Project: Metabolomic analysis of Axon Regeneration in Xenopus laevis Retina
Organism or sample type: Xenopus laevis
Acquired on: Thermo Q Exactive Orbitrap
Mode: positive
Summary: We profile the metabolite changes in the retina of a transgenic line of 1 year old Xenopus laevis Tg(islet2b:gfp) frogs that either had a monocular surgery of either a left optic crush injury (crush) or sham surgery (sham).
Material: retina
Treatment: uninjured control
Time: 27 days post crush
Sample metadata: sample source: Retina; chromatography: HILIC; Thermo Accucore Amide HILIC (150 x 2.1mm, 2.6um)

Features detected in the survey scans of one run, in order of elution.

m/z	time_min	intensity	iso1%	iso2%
729.4176	0.40	3.9e5	39	-
465.2608	0.40	3.8e5	-	-
405.2604	0.40	3.7e5	-	-
499.2217	0.40	3.7e5	-	-
763.3785	0.40	3.6e5	48	-
372.2585	0.40	3.5e5	-	-
659.3521	0.40	3.5e5	-	-
313.3207	0.40	3.5e5	-	-
239.1486	0.40	3.4e5	-	-
541.2615	0.40	3.4e5	-	-
405.0525	0.40	3.3e5	-	-
516.3884	0.40	3.3e5	-	-
495.0898	0.40	3.3e5	39	-
114.0663	0.40	3.3e5	-	-
479.0950	0.40	3.2e5	-	-
228.2319	0.40	3.2e5	-	-
506.3237	0.40	3.2e5	-	-
786.4753	0.40	3.2e5	39	-
172.1330	0.40	3.2e5	-	-
200.2007	0.40	3.1e5	-	-
126.1277	0.40	3.0e5	-	-
277.0773	0.40	3.0e5	-	-
130.1226	0.40	3.0e5	-	-
258.2786	0.40	3.0e5	-	-
280.2996	0.40	2.9e5	-	-
389.2502	0.40	2.9e5	-	-
165.1384	0.40	2.9e5	-	-
158.1174	0.40	2.9e5	-	-
71.0821	0.40	2.9e5	-	-
90.0918	0.40	2.9e5	-	-
155.1541	0.40	2.8e5	-	-
242.2475	0.40	2.8e5	-	-
144.1382	0.40	2.8e5	-	-
439.2213	0.40	2.8e5	-	-
172.9796	0.40	2.8e5	-	-
336.2739	0.40	2.8e5	-	-
525.2875	0.40	2.8e5	-	-
169.1698	0.40	2.7e5	-	-
186.1850	0.40	2.7e5	-	-
183.1621	0.40	2.7e5	-	-
272.2942	0.40	2.7e5	-	-
703.3784	0.40	2.7e5	-	-
370.3674	0.40	2.6e5	-	-
585.2875	0.40	2.6e5	-	-
807.4049	0.40	2.6e5	-	-
773.4440	0.40	2.6e5	-	-
173.0782	0.40	2.5e5	-	-
796.5408	0.40	2.5e5	-	-
202.1435	0.40	2.5e5	-	-
285.2899	0.40	2.5e5	-	-
214.2162	0.40	2.5e5	-	-
119.1261	0.40	2.4e5	-	-
550.3496	0.40	2.4e5	-	-
146.0187	0.40	2.4e5	-	-
117.1024	0.40	2.4e5	-	-
434.2661	0.40	2.3e5	-	-
128.1434	0.40	2.3e5	-	-
296.2427	0.40	2.3e5	-	-
212.2370	0.40	2.2e5	-	-
162.1275	0.40	2.2e5	-	-
752.5147	0.40	2.1e5	-	-
276.2682	0.40	2.1e5	-	-
713.4435	0.40	2.1e5	-	-
222.1697	0.40	2.1e5	-	-
148.1330	0.40	2.1e5	-	-
91.0537	0.40	2.1e5	-	-
564.3583	0.40	2.1e5	-	-
356.3153	0.40	2.0e5	-	-
485.2446	0.40	2.0e5	-	-
400.3052	0.40	2.0e5	-	-
164.1433	0.40	1.9e5	-	-
416.2848	0.40	1.9e5	-	-
95.0608	0.43	2.0e6	-	-
71.0736	0.43	4.7e5	-	-
102.0554	0.43	3.8e5	-	-
81.9884	0.43	3.4e5	-	-
87.0922	0.43	2.7e5	-	-
88.1124	0.52	2.2e6	-	-
79.9902	0.52	1.6e6	-	-
87.0921	0.52	6.5e5	-	-
121.0162	0.52	2.7e5	-	-
69.0453	0.52	2.5e5	-	-
115.1230	0.52	2.4e5	-	-
81.0452	0.52	2.2e5	-	-
360.3615	0.59	1.7e6	23	-
324.1504	0.59	1.7e6	22	-
263.0883	0.59	1.7e6	18	-
282.3149	0.59	1.6e6	-	-
305.1563	0.59	1.6e6	13	-
300.3254	0.59	1.5e6	26	-
217.1042	0.59	1.3e6	11	-
353.1445	0.59	1.3e6	28	-
318.2914	0.59	1.2e6	18	27
233.2007	0.59	1.2e6	16	-
203.1751	0.59	1.2e6	12	-
344.2271	0.59	1.2e6	14	-
261.1303	0.59	1.1e6	10	-
388.2531	0.59	1.1e6	17	-
118.1227	0.59	1.1e6	-	-
273.1665	0.59	9.9e5	17	-
300.2010	0.59	9.8e5	-	-
125.1073	0.59	9.4e5	-	-
337.1455	0.59	9.3e5	25	-
132.1018	0.59	9.2e5	-	-
87.1002	0.59	9.0e5	-	-
277.1134	0.59	8.9e5	18	-
576.4093	0.59	8.8e5	-	-
610.3703	0.59	8.7e5	32	-
346.3096	0.59	8.7e5	22	-
349.1824	0.59	8.6e5	-	-
532.3832	0.59	8.1e5	38	-
566.3441	0.59	7.4e5	-	-
654.3963	0.59	7.4e5	-	-
620.4354	0.59	7.3e5	33	7
139.1227	0.59	7.2e5	-	-
432.2794	0.59	7.0e5	24	-
488.3570	0.59	6.5e5	33	-
522.3180	0.59	6.4e5	24	-
118.0863	0.59	6.4e5	-	-
155.1442	0.59	6.1e5	-	-
326.3773	0.59	5.9e5	16	-
144.9819	0.59	5.8e5	-	-
208.1175	0.59	5.4e5	-	-
240.1800	0.59	5.3e5	-	-
228.2681	0.59	5.3e5	-	-
664.4615	0.59	5.1e5	31	-
365.1564	0.59	5.0e5	-	-
328.2322	0.59	4.9e5	20	-
597.3385	0.59	4.9e5	28	-
493.3124	0.59	4.8e5	37	-
393.2085	0.59	4.8e5	-	-
318.2784	0.59	4.7e5	-	-
331.2082	0.59	4.6e5	-	-
476.3054	0.59	4.6e5	-	-
553.3124	0.59	4.5e5	-	-
119.1179	0.59	4.5e5	-	-
215.1250	0.59	4.5e5	-	-
409.1824	0.59	4.4e5	-	-
587.2735	0.59	4.2e5	-	-
75.1003	0.59	4.1e5	-	-
641.3648	0.59	4.0e5	49	-
444.3309	0.59	3.9e5	-	-
296.2941	0.59	3.7e5	-	-
153.1384	0.59	3.7e5	-	-
321.1302	0.59	3.6e5	-	-
182.1900	0.59	3.6e5	-	-
449.2863	0.59	3.6e5	-	-
196.2056	0.59	3.6e5	-	-
160.1329	0.59	3.6e5	-	-
708.4876	0.59	3.5e5	33	-
543.2473	0.59	3.5e5	-	-
242.2837	0.59	3.5e5	-	-
116.1071	0.59	3.5e5	-	-
472.3622	0.59	3.4e5	-	-
527.2735	0.59	3.4e5	-	-
685.3907	0.59	3.4e5	-	-
478.2920	0.59	3.3e5	-	-
437.2347	0.59	3.3e5	-	-
453.2086	0.59	3.3e5	-	-
212.1488	0.59	3.2e5	-	-
372.2583	0.59	3.2e5	-	-
483.2471	0.59	3.1e5	-	-
270.2785	0.59	3.1e5	-	-
312.2889	0.59	3.0e5	-	-
414.3356	0.59	3.0e5	30	-
387.0863	0.59	3.0e5	-	-
195.1223	0.59	3.0e5	-	-
308.2423	0.59	3.0e5	-	-
146.9801	0.59	3.0e5	-	-
568.3410	0.59	2.9e5	21	-
509.2863	0.59	2.8e5	-	-
348.3251	0.59	2.7e5	-	-
130.1589	0.59	2.7e5	-	-
69.0454	0.59	2.7e5	-	-
366.2913	0.59	2.6e5	-	-
173.0781	0.59	2.6e5	-	-
313.3204	0.59	2.6e5	-	-
571.2995	0.59	2.6e5	26	23
314.3045	0.59	2.5e5	-	-
277.1043	0.59	2.5e5	-	-
368.4241	0.59	2.4e5	-	-
506.3232	0.59	2.4e5	-	-
141.1384	0.59	2.3e5	-	-
270.3148	0.59	2.2e5	-	-
374.3408	0.59	2.2e5	-	-
625.3905	0.59	2.2e5	31	-
127.1229	0.59	2.2e5	-	-
615.3257	0.59	2.2e5	34	-
233.0781	0.59	2.1e5	-	-
302.2835	0.59	2.1e5	-	-
296.2425	0.59	2.1e5	-	-
516.3885	0.59	2.1e5	-	-
742.4485	0.59	2.0e5	-	-
405.0523	0.59	2.0e5	-	-
581.3646	0.59	2.0e5	47	-
129.1386	0.59	2.0e5	-	-
330.3146	0.59	2.0e5	-	-
81.0453	0.67	4.9e5	-	-
541.2608	0.71	2.3e6	-	-
195.1224	0.71	2.2e6	-	-
